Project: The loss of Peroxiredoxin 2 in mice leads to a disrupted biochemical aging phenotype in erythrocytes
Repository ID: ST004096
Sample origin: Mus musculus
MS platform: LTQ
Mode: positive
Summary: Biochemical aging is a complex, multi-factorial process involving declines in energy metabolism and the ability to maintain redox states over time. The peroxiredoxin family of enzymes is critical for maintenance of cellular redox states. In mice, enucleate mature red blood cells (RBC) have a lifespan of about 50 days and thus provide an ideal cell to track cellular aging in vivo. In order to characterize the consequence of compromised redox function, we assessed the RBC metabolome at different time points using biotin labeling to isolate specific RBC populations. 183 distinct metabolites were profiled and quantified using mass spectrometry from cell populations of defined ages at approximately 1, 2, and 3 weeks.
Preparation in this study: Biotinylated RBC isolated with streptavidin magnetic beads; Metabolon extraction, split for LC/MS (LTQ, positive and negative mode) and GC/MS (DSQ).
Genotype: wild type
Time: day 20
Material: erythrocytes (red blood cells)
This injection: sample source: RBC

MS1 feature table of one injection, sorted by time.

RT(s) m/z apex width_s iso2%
316 436.8 6.1e4 6 -
316 751.3 5.9e4 7 -
316 756.9 3.2e4 2 -
316 723.0 2.9e4 9 -
316 572.3 2.5e4 2 -
316 674.4 2.5e4 3 -
316 825.9 2.4e4 5 -
316 529.4 2.2e4 1 -
316 155.1 2.1e4 13 -
316 873.8 2.0e4 4 -
316 206.4 2.0e4 3 -
316 872.5 1.9e4 2 -
316 732.3 1.9e4 11 -
316 573.5 1.8e4 7 -
316 184.2 1.7e4 9 -
316 880.5 1.4e4 2 -
317 754.0 6.3e4 2 -
317 756.4 3.8e4 3 -
317 875.9 1.8e4 7 -
317 176.1 1.2e4 6 -
317 600.3 1.2e4 5 -
317 656.7 9.6e3 3 -
317 477.2 5.8e4 4 -
317 746.9 5.5e4 3 -
317 283.1 4.9e4 2 -
317 855.9 4.7e4 2 -
317 408.2 4.3e4 7 -
317 412.5 3.2e4 4 -
317 866.0 2.7e4 4 -
317 837.2 2.7e4 8 -
317 745.0 1.8e4 2 -
317 517.5 1.7e4 6 -
317 877.9 1.4e4 2 -
317 781.7 1.2e4 2 -
318 227.2 6.2e4 5 -
318 150.2 4.3e4 20 -
318 296.2 3.7e4 4 -
318 339.2 3.3e4 10 -
318 712.5 3.1e4 4 -
318 293.3 2.9e4 10 -
318 851.3 2.7e4 4 -
318 738.8 2.6e4 5 -
318 208.2 2.5e4 9 -
318 689.6 1.8e4 2 -
318 736.1 1.3e4 4 -
318 887.2 1.2e4 4 -
318 835.5 5.5e4 3 -
318 830.7 5.1e4 3 -
318 828.6 4.4e4 8 -
318 393.4 4.3e4 6 -
318 713.1 4.1e4 4 -
318 713.5 3.0e4 4 -
318 174.2 2.7e4 11 -
318 694.8 2.6e4 4 -
318 840.3 2.3e4 4 -
318 578.3 2.3e4 11 -
318 605.6 2.2e4 2 -
318 809.5 2.1e4 3 -
318 795.7 2.0e4 4 -
318 686.2 1.9e4 3 -
318 823.6 1.9e4 6 -
318 725.2 1.9e4 3 -
318 699.0 1.8e4 6 -
318 179.2 1.6e4 12 -
318 233.3 1.6e4 8 -
318 616.3 1.3e4 4 -
318 671.5 1.1e4 5 -
318 256.3 5.9e4 3 -
318 244.1 4.6e4 6 -
318 698.4 3.2e4 4 -
318 724.3 2.4e4 3 -
318 688.2 2.3e4 6 -
318 187.1 2.1e4 15 -
318 711.2 2.1e4 4 -
318 763.8 2.0e4 3 -
318 160.3 1.9e4 8 -
318 518.1 1.5e4 4 -
318 685.3 1.4e4 6 -
318 670.7 1.0e4 2 -
318 844.1 1.0e4 3 -
319 458.1 6.1e4 2 -
319 440.2 5.7e4 12 -
319 829.4 5.7e4 6 -
319 729.8 3.7e4 4 -
319 287.4 3.3e4 5 -
319 464.1 2.8e4 4 -
319 249.2 2.6e4 10 -
319 623.5 2.4e4 3 -
319 741.9 2.1e4 5 -
319 723.9 2.0e4 4 -
319 802.5 1.8e4 6 -
319 527.6 1.5e4 4 -
319 604.5 1.0e4 3 -
319 728.5 4.5e4 4 -
319 831.6 2.6e4 5 -
319 886.5 1.7e4 5 -
319 742.8 1.7e4 4 -
319 252.3 1.2e4 2 -
320 378.2 5.0e4 3 -
320 202.1 3.6e4 22 -
320 393.2 3.4e4 5 -
320 532.2 2.9e4 6 -
320 574.4 2.8e4 4 -
320 631.4 2.8e4 2 -
320 652.4 2.7e4 3 -
320 680.2 1.9e4 4 -
320 639.8 1.6e4 5 -
320 683.0 1.3e4 6 -
320 580.3 1.3e4 3 -
320 453.4 4.8e4 5 -
320 523.6 4.1e4 3 -
320 727.4 3.8e4 4 -
320 827.4 3.3e4 6 -
320 269.3 3.1e4 10 -
320 342.3 2.5e4 15 -
320 469.3 2.2e4 3 -
320 495.1 2.1e4 5 -
320 545.3 1.8e4 9 -
320 635.4 1.7e4 6 -
320 733.4 1.6e4 5 -
320 563.3 1.5e4 7 -
320 220.2 1.3e4 12 -
320 392.1 4.7e4 17 -
320 147.2 4.3e4 16 -
320 574.2 3.4e4 3 -
320 544.2 2.1e4 2 -
320 848.6 1.7e4 4 -
320 670.1 1.7e4 2 -
320 610.3 1.6e4 7 -
320 558.1 1.4e4 4 -
320 127.2 8.7e3 4 -
321 377.2 6.0e4 4 -
321 390.4 5.4e4 8 -
321 245.1 4.0e4 5 -
321 510.2 3.6e4 6 -
321 816.3 1.7e4 4 -
321 518.9 1.7e4 3 -
321 744.4 1.2e4 3 -
321 295.3 5.8e4 3 -
321 505.4 3.1e4 4 -
321 659.7 2.6e4 2 -
321 780.5 2.6e4 5 -
321 904.1 2.3e4 13 -
321 533.3 2.2e4 6 -
321 513.3 2.2e4 5 -
321 742.4 1.7e4 5 -
321 238.3 1.7e4 8 -
321 644.4 1.4e4 3 -
321 143.2 1.3e4 4 -
321 163.2 1.2e4 3 -
322 455.9 5.3e4 1 -
322 299.2 4.5e4 19 -
322 241.2 3.8e4 6 -
322 492.1 2.5e4 4 -
322 668.4 2.3e4 3 -
322 669.5 2.1e4 3 -
322 159.2 2.0e4 19 -
322 799.0 1.7e4 3 -
322 702.4 1.7e4 7 -
322 194.1 1.3e4 4 -
322 587.2 1.2e4 5 -
322 842.6 1.2e4 3 -
322 880.0 1.1e4 2 -
322 785.5 5.8e4 3 -
322 383.3 5.7e4 7 -
322 791.5 3.1e4 7 -
322 448.2 3.0e4 13 -
322 341.3 2.6e4 12 -
322 647.3 2.4e4 3 -
322 499.3 2.1e4 8 -
322 537.4 1.8e4 6 -
322 725.4 1.7e4 3 -
322 826.6 1.7e4 4 -
322 691.6 1.6e4 5 -
322 226.2 1.5e4 10 -
322 248.2 1.3e4 3 -
322 302.1 6.2e4 7 -
322 387.3 4.9e4 8 -
322 271.2 4.3e4 12 -
322 317.2 3.6e4 5 -
322 788.4 2.9e4 3 -
322 787.5 2.8e4 2 -
322 803.7 2.5e4 3 -
322 735.4 2.5e4 6 -
322 294.2 2.3e4 12 -
322 652.3 2.2e4 6 -
322 591.3 1.9e4 9 -
322 495.8 1.9e4 8 -
322 820.5 1.6e4 10 -
322 801.5 1.5e4 6 -
322 856.3 1.4e4 5 -
323 309.2 6.1e4 2 -
323 287.2 5.0e4 3 -
323 166.1 4.5e4 23 -
323 476.2 4.4e4 3 -
323 716.2 3.2e4 3 -
323 388.3 3.0e4 13 -
323 459.2 2.2e4 8 -
323 721.8 2.2e4 8 -
323 576.3 1.9e4 4 -
323 666.4 1.7e4 4 -
323 684.0 1.5e4 4 -
323 567.2 1.4e4 2 -
323 286.2 4.1e4 9 -
323 282.2 2.2e4 20 -
323 824.1 2.1e4 5 -
323 689.6 1.9e4 3 -
323 737.6 1.8e4 4 -
323 882.7 1.8e4 3 -
323 518.4 1.7e4 3 -
323 720.6 1.6e4 2 -
324 447.2 5.3e4 6 -
324 264.2 4.4e4 2 -
324 759.7 3.3e4 2 -
324 748.4 2.7e4 3 -
324 491.4 2.5e4 3 -
324 240.2 2.4e4 22 -
324 765.4 2.1e4 11 -
324 722.2 2.0e4 4 -
324 100.3 1.8e4 13 -
324 730.2 1.6e4 3 -
324 697.6 1.5e4 3 -
324 148.2 1.2e4 4 -
324 414.2 4.9e4 3 -
324 236.2 4.4e4 2 -
324 352.2 4.3e4 2 -
324 638.4 3.8e4 6 -
324 347.3 3.7e4 5 -
324 740.3 3.6e4 4 -
324 157.2 3.0e4 15 -
324 903.5 2.6e4 9 -
324 770.5 2.6e4 9 -
324 497.3 2.0e4 6 -
324 701.5 1.8e4 3 -
324 350.2 1.7e4 6 -
324 882.1 1.4e4 5 -
324 252.2 1.3e4 4 -
324 773.5 3.7e4 9 -
324 268.2 3.5e4 3 -
324 465.3 3.5e4 8 -
324 514.1 2.6e4 5 -
324 351.6 2.2e4 2 -
324 667.4 2.1e4 5 -
324 649.5 2.0e4 5 -
324 637.4 1.9e4 6 -
324 859.1 1.8e4 4 -
324 728.3 1.7e4 3 -
325 449.5 5.3e4 4 -
325 534.2 3.5e4 5 -
325 488.2 2.7e4 4 -
325 646.2 2.7e4 9 -
325 212.2 2.6e4 3 -
325 843.2 2.5e4 5 -
325 539.3 2.0e4 5 -
325 845.7 1.7e4 4 -
325 233.3 1.6e4 2 -
325 802.2 1.5e4 3 -
325 876.4 1.3e4 2 -
325 573.5 1.2e4 9 -
325 541.2 1.2e4 6 -
325 608.4 9.3e3 4 -
325 315.2 3.6e4 10 -
325 617.6 3.1e4 2 -
325 904.4 2.3e4 3 -
325 284.2 2.3e4 10 -
325 854.7 2.2e4 4 -
325 178.2 2.2e4 18 -
325 729.3 2.1e4 5 -
325 538.2 1.8e4 2 -
325 670.4 1.7e4 5 -
325 867.4 1.7e4 4 -
325 237.2 1.7e4 16 -
325 508.3 1.5e4 3 -
325 888.3 1.3e4 4 -
325 131.2 1.2e4 4 -
326 570.4 4.5e4 2 -
326 443.5 4.1e4 6 -
326 905.3 2.6e4 3 -
326 467.2 2.2e4 12 -
326 872.4 2.0e4 2 -
326 865.6 1.9e4 5 -
326 833.0 1.7e4 3 -
326 248.2 1.3e4 2 -
326 475.4 5.6e4 2 -
326 772.5 4.7e4 7 -
326 285.3 4.4e4 3 -
326 403.3 3.9e4 10 -
326 614.2 3.3e4 7 -
326 749.3 3.1e4 3 -
326 870.6 2.8e4 3 -
326 775.7 2.5e4 4 -
326 457.3 2.4e4 4 -
326 843.9 2.4e4 4 -
326 374.2 2.3e4 6 -
326 742.0 2.3e4 3 -
326 860.3 2.0e4 4 -
326 852.1 1.7e4 4 -
326 840.4 1.4e4 4 -
326 801.1 1.3e4 4 -
326 726.4 5.0e4 2 -
326 456.2 4.5e4 4 -
326 512.2 3.9e4 3 -
326 505.2 3.2e4 2 -
326 461.3 3.1e4 8 -
326 776.4 3.0e4 3 -
326 536.0 2.2e4 6 -
326 703.5 2.2e4 10 -
326 763.3 1.6e4 2 -
326 898.5 1.6e4 2 -
326 163.2 1.5e4 3 -
326 584.0 1.2e4 3 -
327 263.3 5.1e4 2 -
327 854.4 4.2e4 5 -
327 343.3 3.7e4 6 -
327 255.2 3.5e4 16 -
327 494.2 2.4e4 4 -
327 537.1 1.9e4 6 -
327 861.2 1.8e4 3 -
327 492.3 1.7e4 7 -
327 624.7 1.5e4 5 -
327 435.4 5.1e4 5 -
327 486.2 4.6e4 2 -
327 725.4 4.5e4 2 -
327 553.6 3.3e4 3 -
327 540.3 2.2e4 8 -
327 351.4 2.2e4 5 -
327 821.6 2.0e4 7 -
327 718.1 2.0e4 7 -
327 499.4 1.8e4 8 -
327 490.2 1.8e4 8 -
327 611.4 1.7e4 3 -
327 571.4 1.6e4 4 -
327 802.7 1.6e4 2 -
327 659.4 1.4e4 4 -
327 669.2 1.0e4 3 -
327 632.4 9.6e3 5 -
328 836.4 5.9e4 6 -
328 683.5 4.9e4 2 -
328 468.2 4.6e4 7 -
328 825.6 3.8e4 2 -
328 651.2 3.5e4 4 -
328 636.6 3.3e4 4 -
328 206.2 2.5e4 20 -
328 818.5 2.3e4 11 -
328 312.3 2.1e4 5 -
328 485.3 2.0e4 6 -
328 593.4 1.8e4 7 -
328 555.4 1.8e4 8 -
328 780.6 1.7e4 2 -
328 779.6 1.7e4 4 -
328 631.2 1.5e4 2 -
328 923.8 1.4e4 5 -
328 660.3 1.3e4 3 -
328 412.2 6.1e4 2 -
328 404.2 4.5e4 2 -
328 316.2 4.4e4 9 -
328 552.4 4.2e4 2 -
328 489.3 3.4e4 5 -
328 576.4 2.4e4 4 -
328 849.4 1.7e4 5 -
328 743.4 1.6e4 3 -
328 707.3 1.4e4 3 -
328 407.4 5.5e4 21 -
328 326.2 5.4e4 2 -
328 424.2 5.0e4 5 -
328 622.1 3.8e4 3 -
328 319.2 3.8e4 3 -
328 511.7 3.8e4 3 -
328 805.6 2.8e4 5 -
328 704.2 2.3e4 6 -
328 839.6 2.1e4 7 -
328 603.7 2.1e4 3 -
328 701.5 2.0e4 5 -
328 104.3 1.7e4 3 -
329 371.3 6.1e4 2 -
329 365.2 5.6e4 4 -
329 369.5 4.3e4 2 -
329 628.2 3.4e4 7 -
329 796.6 2.6e4 13 -
329 578.3 2.4e4 4 -
329 510.4 2.4e4 4 -
329 716.4 1.9e4 4 -
329 675.3 1.8e4 3 -
329 788.3 1.7e4 7 -
329 761.4 1.7e4 5 -
329 777.1 1.5e4 3 -
329 322.3 6.2e4 4 -
329 321.2 5.6e4 3 -
329 629.0 5.5e4 2 -
329 484.2 4.3e4 5 -
329 719.1 4.0e4 3 -
329 168.1 3.9e4 20 -
329 717.4 3.3e4 4 -
329 364.2 3.3e4 3 -
329 742.4 3.2e4 2 -
329 406.6 2.7e4 5 -
329 721.4 2.4e4 2 -
329 572.3 2.0e4 11 -
329 714.3 2.0e4 2 -
329 731.9 2.0e4 4 -
